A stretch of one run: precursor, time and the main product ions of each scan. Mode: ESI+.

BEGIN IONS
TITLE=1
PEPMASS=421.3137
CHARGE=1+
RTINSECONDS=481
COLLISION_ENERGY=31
191.0961 2
209.1247 6
218.1255 4
219.1095 3
275.1874 3
292.1975 5
293.1835 5
293.2037 5
294.1879 2
302.1816 16
303.1868 4
358.2401 5
376.2561 100
377.2598 35
END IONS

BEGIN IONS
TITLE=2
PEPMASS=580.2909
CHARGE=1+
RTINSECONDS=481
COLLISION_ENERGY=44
109.0595 61
111.0393 88
147.1188 77
151.0076 65
155.0676 89
172.1269 100
173.0658 41
184.0697 84
203.0029 79
235.0558 75
247.0862 61
345.1501 87
367.1854 97
407.1222 67
END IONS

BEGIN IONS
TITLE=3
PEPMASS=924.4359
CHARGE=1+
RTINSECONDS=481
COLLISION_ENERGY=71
104.1053 71
119.0504 15
167.0790 74
181.0254 31
229.9162 100
229.9527 9
336.8292 38
398.2331 43
420.2188 14
478.5255 21
502.9952 24
596.3354 7
610.2773 11
921.5035 33
END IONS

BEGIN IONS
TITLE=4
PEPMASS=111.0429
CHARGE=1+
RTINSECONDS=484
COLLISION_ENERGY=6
110.0604 3
110.0959 3
110.9624 2
111.0426 100
111.0767 7
END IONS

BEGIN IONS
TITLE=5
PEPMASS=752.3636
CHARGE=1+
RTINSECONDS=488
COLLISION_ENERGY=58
155.0681 85
164.9252 34
191.0184 23
217.1047 100
285.1136 15
293.1451 44
302.1807 16
332.0806 18
376.2710 44
408.1345 27
414.1879 17
464.1761 32
599.6738 17
623.2083 17
END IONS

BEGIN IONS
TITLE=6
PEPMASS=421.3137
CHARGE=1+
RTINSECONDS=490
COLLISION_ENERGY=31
126.0528 2
209.1301 5
210.1303 3
219.1152 2
275.1697 2
292.1974 9
293.1819 8
302.1813 17
376.2257 4
376.2557 100
377.2574 32
END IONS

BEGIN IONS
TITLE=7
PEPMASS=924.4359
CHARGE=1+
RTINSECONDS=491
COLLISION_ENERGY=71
104.1051 32
146.9875 27
154.9992 100
161.9919 74
203.0050 45
342.0235 53
567.2308 47
576.2413 24
634.1057 62
782.9633 28
END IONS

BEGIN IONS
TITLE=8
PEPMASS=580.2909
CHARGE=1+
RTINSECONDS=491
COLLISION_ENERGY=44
104.1082 73
173.0807 56
175.0727 35
185.0065 35
197.0779 65
199.1215 25
206.8838 25
210.9696 100
217.0928 50
217.1085 30
293.1668 58
344.0946 22
485.1180 26
485.2155 31
END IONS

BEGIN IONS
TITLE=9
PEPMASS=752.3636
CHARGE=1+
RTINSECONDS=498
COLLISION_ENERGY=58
104.1030 78
123.1270 47
155.0676 100
173.0701 25
184.0697 27
217.1607 21
286.9816 23
289.0909 42
305.0869 35
327.1385 60
389.1187 32
439.2271 27
443.2209 47
716.1086 53
END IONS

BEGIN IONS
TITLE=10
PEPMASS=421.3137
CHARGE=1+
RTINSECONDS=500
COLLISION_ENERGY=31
107.0825 3
144.1051 2
218.1240 2
221.0488 2
233.1439 2
275.1722 4
292.1009 2
292.1977 14
293.1812 9
302.1824 27
303.1832 6
376.2553 100
377.2588 39
END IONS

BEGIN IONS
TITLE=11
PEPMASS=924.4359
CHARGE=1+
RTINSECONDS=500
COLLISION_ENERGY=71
104.1051 90
104.8634 11
111.0394 60
173.0775 27
206.0413 100
398.2398 79
453.2109 66
454.0788 41
513.0669 32
753.0585 64
END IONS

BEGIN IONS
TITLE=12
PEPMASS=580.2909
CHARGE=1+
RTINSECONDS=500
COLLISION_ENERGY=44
101.0576 31
102.0895 50
121.0654 41
155.0026 21
155.0675 37
162.9482 23
167.1061 31
173.0190 32
173.0773 100
185.1298 47
257.1059 48
259.0970 39
293.1733 24
327.1141 25
END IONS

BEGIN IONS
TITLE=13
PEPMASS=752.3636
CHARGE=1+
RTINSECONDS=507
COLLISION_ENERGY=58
121.0997 76
124.9977 87
156.0495 73
173.0052 47
173.0785 40
184.0651 51
206.0652 100
219.0954 65
321.0766 34
332.9092 65
407.1234 88
409.1485 43
586.1567 34
696.8702 26
END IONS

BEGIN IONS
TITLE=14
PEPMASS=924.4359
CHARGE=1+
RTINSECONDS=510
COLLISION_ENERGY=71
104.1117 15
111.0405 17
114.0876 64
155.0680 73
203.0035 100
217.1023 35
226.1525 37
313.2691 67
324.9122 69
391.1373 28
432.1967 72
483.2576 45
613.8128 75
643.9485 88
END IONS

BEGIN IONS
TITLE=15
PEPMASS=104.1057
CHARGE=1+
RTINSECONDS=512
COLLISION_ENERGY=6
103.0383 13
103.0526 25
104.1063 100
104.1406 2
END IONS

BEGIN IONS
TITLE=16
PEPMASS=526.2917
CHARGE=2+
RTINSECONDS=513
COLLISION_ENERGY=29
104.1054 44
105.0676 16
120.9628 20
124.9990 9
126.0004 9
163.0126 26
166.0590 13
184.0707 36
185.0731 26
186.0767 11
227.1982 100
385.2702 22
463.2118 9
481.2273 45
END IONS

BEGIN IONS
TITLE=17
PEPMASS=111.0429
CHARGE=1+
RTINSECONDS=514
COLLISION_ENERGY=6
110.0053 4
110.0617 1
111.0426 100
111.0797 7
111.0907 3
END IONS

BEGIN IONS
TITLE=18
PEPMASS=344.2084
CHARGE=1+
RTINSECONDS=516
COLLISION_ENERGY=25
106.0866 1
106.1009 1
111.0417 1
121.0616 1
155.0633 1
161.0924 1
168.0520 1
237.1386 1
301.1578 1
328.1164 1
328.1768 12
329.1407 1
329.1824 7
344.2083 100
END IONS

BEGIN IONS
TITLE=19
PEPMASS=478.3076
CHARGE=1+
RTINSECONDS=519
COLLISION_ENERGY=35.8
106.9886 14
119.0783 11
124.0118 19
124.1234 12
124.9981 91
155.0071 14
163.0124 100
166.0585 21
175.1463 12
181.0255 20
240.0949 12
337.2688 19
420.2495 11
433.2292 10
END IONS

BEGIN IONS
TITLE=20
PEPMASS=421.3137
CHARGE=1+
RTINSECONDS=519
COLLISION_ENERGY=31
123.1137 6
126.0707 5
127.0542 5
163.0699 4
209.1260 16
210.1306 6
275.1699 6
292.1974 11
293.1822 25
294.1865 5
302.1812 38
303.1859 7
376.2545 100
377.2567 37
END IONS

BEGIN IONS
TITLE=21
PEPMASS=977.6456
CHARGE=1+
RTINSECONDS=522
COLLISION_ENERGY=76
104.1054 79
105.1108 3
106.9877 5
124.1065 8
124.9977 9
133.1021 6
147.1114 10
166.0587 7
184.0706 100
184.9686 3
185.0724 15
320.9770 7
337.2693 4
459.2437 6
END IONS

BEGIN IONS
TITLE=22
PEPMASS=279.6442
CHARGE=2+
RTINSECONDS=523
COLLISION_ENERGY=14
104.1050 27
109.0992 25
111.5126 76
112.9909 15
148.5307 100
149.0212 37
162.9461 20
184.0722 16
192.9548 20
240.0951 18
281.2055 13
281.2916 25
319.1901 30
455.1784 15
END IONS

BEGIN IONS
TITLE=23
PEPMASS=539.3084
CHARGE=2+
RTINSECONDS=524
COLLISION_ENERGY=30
104.1060 100
109.0999 4
166.0631 5
184.0716 4
203.0476 5
240.0961 7
241.1015 4
319.1900 4
343.1834 4
455.1862 4
478.3208 4
479.1760 5
502.3190 5
537.3322 10
END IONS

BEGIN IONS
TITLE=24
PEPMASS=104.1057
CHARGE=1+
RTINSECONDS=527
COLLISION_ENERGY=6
104.1061 100
104.3078 1
END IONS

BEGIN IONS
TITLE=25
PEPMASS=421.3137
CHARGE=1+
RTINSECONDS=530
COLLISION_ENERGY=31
136.9967 5
151.0049 6
163.0122 6
173.1427 5
184.0737 5
193.1180 7
275.1718 9
292.1987 17
293.1826 16
302.1828 42
303.1858 9
376.2227 6
376.2550 100
377.2575 53
END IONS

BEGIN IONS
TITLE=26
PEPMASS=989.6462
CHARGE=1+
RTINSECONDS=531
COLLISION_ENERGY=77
104.1051 100
184.0699 19
196.0668 14
399.2413 8
END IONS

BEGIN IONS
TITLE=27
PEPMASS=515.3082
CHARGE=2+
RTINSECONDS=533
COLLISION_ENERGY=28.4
104.1058 100
105.1096 5
107.0467 3
162.9428 6
181.0240 4
184.0668 3
313.2704 5
314.2731 3
329.6386 3
359.1757 7
419.1793 2
478.2543 4
478.3194 10
479.3276 3
END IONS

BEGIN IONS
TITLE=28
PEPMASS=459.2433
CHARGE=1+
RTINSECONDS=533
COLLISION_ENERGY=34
129.0681 26
131.0435 22
146.9795 100
156.0935 25
165.0907 25
187.1109 21
217.1908 16
219.1813 29
259.0690 17
304.0299 17
313.2667 99
441.2357 19
457.2382 38
457.3448 45
END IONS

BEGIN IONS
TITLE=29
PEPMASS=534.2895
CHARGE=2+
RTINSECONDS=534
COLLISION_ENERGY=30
104.1059 100
105.1095 4
121.0608 4
121.0999 4
125.0005 5
162.9498 4
184.0722 14
214.5259 5
240.0972 4
241.1173 4
368.1885 4
419.2487 6
475.2133 10
532.3848 4
END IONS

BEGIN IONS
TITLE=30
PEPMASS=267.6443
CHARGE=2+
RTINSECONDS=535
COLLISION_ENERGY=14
104.1054 45
107.0825 19
111.5157 26
121.0975 23
139.5235 30
148.5301 100
149.0345 15
150.9451 16
173.1294 15
184.0697 20
188.1509 17
213.1552 14
240.0947 23
269.2222 57
END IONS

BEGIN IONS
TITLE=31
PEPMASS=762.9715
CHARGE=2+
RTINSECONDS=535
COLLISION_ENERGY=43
104.1057 100
184.0698 19
199.1707 2
231.0959 7
313.2740 9
452.3513 8
476.7444 9
478.3272 27
479.3257 7
568.2352 4
614.2423 6
END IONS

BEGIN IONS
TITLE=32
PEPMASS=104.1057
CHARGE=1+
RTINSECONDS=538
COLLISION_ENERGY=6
104.1054 100
104.1313 2
END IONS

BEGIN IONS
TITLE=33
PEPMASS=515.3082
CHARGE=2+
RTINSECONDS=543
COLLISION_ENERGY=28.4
104.1053 100
105.1068 4
162.9441 5
163.0077 2
184.0710 2
236.9785 2
240.0958 2
267.6464 2
313.2687 6
419.2529 2
431.1789 3
478.3216 7
479.3425 2
486.2681 2
END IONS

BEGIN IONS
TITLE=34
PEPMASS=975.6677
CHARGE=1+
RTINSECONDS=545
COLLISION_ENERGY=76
104.1037 100
184.0696 42
238.8137 5
478.3274 7
962.9250 12
973.6415 23
END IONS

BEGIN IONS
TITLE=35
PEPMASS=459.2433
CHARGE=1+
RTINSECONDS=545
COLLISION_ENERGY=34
107.0789 13
109.0976 20
121.0972 30
145.0942 30
146.9787 34
173.1477 39
176.0653 31
176.9893 26
239.1209 40
313.2653 48
337.1674 16
441.2172 15
457.2410 100
459.2471 36
END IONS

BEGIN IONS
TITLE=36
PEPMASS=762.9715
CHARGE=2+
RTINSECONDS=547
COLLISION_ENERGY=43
104.1057 100
105.0684 23
109.0973 11
130.1544 10
131.0818 6
133.0829 7
184.0744 6
309.1199 11
329.6385 9
346.9482 8
368.0672 7
476.7623 10
658.2642 6
974.8931 13
END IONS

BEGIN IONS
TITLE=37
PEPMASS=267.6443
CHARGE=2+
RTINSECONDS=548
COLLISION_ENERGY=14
107.0824 31
109.1001 42
111.5121 35
112.9872 32
121.1028 34
133.0995 17
148.5291 72
149.0335 38
162.9451 28
184.0717 40
189.1604 17
213.1595 31
269.2248 100
299.1793 18
END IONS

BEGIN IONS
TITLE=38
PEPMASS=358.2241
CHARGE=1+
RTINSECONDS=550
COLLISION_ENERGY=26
138.0895 1
235.1201 1
237.1336 1
251.1510 1
252.1592 1
342.1902 13
343.2005 4
344.2048 1
358.2246 100
END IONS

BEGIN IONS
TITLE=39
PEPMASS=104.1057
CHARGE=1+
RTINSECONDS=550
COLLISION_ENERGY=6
104.1054 100
END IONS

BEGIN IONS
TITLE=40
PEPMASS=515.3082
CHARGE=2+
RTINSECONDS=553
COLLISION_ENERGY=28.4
103.0738 3
104.1057 100
105.1093 6
111.0779 3
162.9426 6
184.0724 5
192.9534 3
240.0964 5
313.2686 4
359.1723 4
419.2458 3
431.1810 6
478.3258 6
479.3280 4
END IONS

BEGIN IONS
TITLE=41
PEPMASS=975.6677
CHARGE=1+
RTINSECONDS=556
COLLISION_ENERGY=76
104.0981 100
124.9975 17
184.0470 78
184.0668 33
266.0949 33
274.9503 23
300.1191 18
417.1523 17
459.2407 14
460.2698 34
END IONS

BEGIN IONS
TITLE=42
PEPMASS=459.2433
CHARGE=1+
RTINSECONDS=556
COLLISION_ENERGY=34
107.0830 6
119.0811 12
131.0899 7
146.9792 21
165.0867 11
313.2679 10
313.2867 8
336.1467 6
350.1515 10
364.1832 8
379.1263 6
416.1880 5
457.2406 100
457.3441 9
END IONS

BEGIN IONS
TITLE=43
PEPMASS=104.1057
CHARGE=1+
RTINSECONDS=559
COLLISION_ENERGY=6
104.1056 100
104.1264 3
END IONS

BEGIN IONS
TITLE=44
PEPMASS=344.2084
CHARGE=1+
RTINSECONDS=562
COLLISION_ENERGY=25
101.0583 3
111.0428 2
113.0564 2
127.0705 2
140.0665 2
155.0681 3
163.1089 2
173.0763 2
223.1145 2
240.2270 2
256.1070 2
328.1769 8
329.1830 6
344.2089 100
END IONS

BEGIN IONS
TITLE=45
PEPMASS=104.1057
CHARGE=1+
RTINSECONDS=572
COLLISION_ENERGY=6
103.0524 6
103.1302 18
104.1061 100
104.4109 2
END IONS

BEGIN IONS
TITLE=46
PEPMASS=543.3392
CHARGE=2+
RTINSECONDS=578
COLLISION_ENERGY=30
102.0904 8
104.1057 100
105.1092 4
123.1138 5
184.0700 13
240.1003 4
283.2586 4
284.2628 5
316.9459 5
340.3176 6
341.3180 13
483.2398 4
506.3525 7
541.2054 5
END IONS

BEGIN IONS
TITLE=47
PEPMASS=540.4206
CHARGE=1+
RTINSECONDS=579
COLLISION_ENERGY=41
102.0898 84
104.1067 21
105.1090 6
123.1142 50
124.1156 6
124.9965 14
128.1027 6
133.0989 4
166.0590 5
184.0714 58
283.2603 100
284.2620 6
340.3153 49
341.3181 10
END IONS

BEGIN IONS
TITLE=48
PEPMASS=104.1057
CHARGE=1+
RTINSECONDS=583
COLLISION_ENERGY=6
104.1053 100
END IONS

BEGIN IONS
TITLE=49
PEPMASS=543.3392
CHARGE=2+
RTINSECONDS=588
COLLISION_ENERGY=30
102.0897 11
104.1061 100
123.1140 15
124.1190 8
184.0701 12
203.0441 7
283.2579 10
284.2618 11
340.3155 24
341.3198 20
447.2106 5
459.2119 5
506.3540 10
541.2031 10
END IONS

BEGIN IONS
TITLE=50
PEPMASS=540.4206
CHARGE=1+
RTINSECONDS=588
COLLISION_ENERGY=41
102.0901 48
104.1057 83
105.1094 4
123.1142 29
124.1176 4
124.9979 21
166.0605 10
184.0707 100
185.0732 9
227.1991 4
283.2589 74
284.2618 7
340.3164 35
341.3192 5
END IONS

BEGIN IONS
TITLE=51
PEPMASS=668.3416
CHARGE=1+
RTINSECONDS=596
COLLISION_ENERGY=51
104.1076 18
129.0880 13
147.1136 21
165.0283 12
184.0697 12
227.0405 27
239.0411 33
260.9840 16
337.0189 100
393.0808 45
469.1103 22
525.1801 39
565.2424 20
581.2365 56
END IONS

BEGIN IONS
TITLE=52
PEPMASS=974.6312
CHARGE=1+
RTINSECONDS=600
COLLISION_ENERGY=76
133.0979 12
141.0714 12
147.1142 65
260.9897 24
295.1025 13
313.2740 14
337.0157 100
357.1263 22
393.0823 55
469.1100 19
525.1680 51
581.2366 37
582.2351 22
643.2855 13
END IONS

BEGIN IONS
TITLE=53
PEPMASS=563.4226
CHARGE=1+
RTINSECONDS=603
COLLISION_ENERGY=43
104.1055 100
124.9978 21
146.9767 3
151.1462 3
184.0702 23
186.1357 5
193.0313 3
209.1254 4
221.1969 3
292.1973 7
339.2465 12
371.8246 3
530.4249 4
561.4054 4
END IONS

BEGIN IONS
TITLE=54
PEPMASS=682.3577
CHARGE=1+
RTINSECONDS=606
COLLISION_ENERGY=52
133.0710 14
147.1146 29
163.0132 43
265.0568 26
283.1017 14
289.2748 26
295.1002 28
337.0207 100
343.0064 18
393.1066 14
469.1108 47
525.1677 58
581.1756 18
581.2303 22
END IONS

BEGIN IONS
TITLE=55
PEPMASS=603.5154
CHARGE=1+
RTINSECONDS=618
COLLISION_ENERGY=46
104.1157 4
123.1167 4
126.0553 8
173.0935 4
200.0368 4
208.1408 9
209.1248 23
218.1263 22
292.1982 100
457.3723 4
474.3942 6
484.3854 8
540.4484 15
558.4565 41
END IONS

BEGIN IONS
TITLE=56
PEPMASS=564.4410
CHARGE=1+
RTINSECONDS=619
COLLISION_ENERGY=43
104.1058 100
105.0685 5
105.1090 2
107.0826 2
119.0819 3
124.9979 19
166.0614 10
181.0252 2
184.0714 21
END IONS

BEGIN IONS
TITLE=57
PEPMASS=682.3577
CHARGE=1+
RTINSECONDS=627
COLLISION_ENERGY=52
104.1044 44
107.0825 29
109.0984 19
165.0878 29
199.1645 51
200.1699 28
203.0038 23
203.1768 29
226.2027 26
263.2513 21
264.2640 67
282.2738 20
337.0196 100
525.1758 51
END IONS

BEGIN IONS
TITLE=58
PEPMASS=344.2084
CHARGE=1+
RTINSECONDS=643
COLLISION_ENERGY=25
107.0825 2
111.0399 2
155.0676 2
163.1056 2
173.0761 2
206.0916 2
237.1320 3
240.2262 3
256.0899 2
317.0764 2
328.1777 12
329.1841 4
329.2022 2
344.2079 100
END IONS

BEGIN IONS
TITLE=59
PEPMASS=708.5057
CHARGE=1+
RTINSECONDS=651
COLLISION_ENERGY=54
104.1057 5
124.9983 24
126.0014 3
127.0021 2
166.0607 2
184.0712 100
185.0745 21
186.0754 11
383.1377 4
439.1987 10
495.2606 7
END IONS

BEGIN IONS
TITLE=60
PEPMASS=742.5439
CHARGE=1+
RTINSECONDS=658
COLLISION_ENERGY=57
105.0677 10
106.0758 4
109.0992 7
112.0730 3
120.0897 7
124.9981 12
131.0824 8
133.0991 3
135.1126 4
161.1310 4
165.1626 4
184.0707 100
239.2297 3
579.3134 3
END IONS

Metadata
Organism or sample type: Homo sapiens
Instrument: Agilent 6550 QTOF
Material: follicular fluid
Method: RPLC positive mode
Run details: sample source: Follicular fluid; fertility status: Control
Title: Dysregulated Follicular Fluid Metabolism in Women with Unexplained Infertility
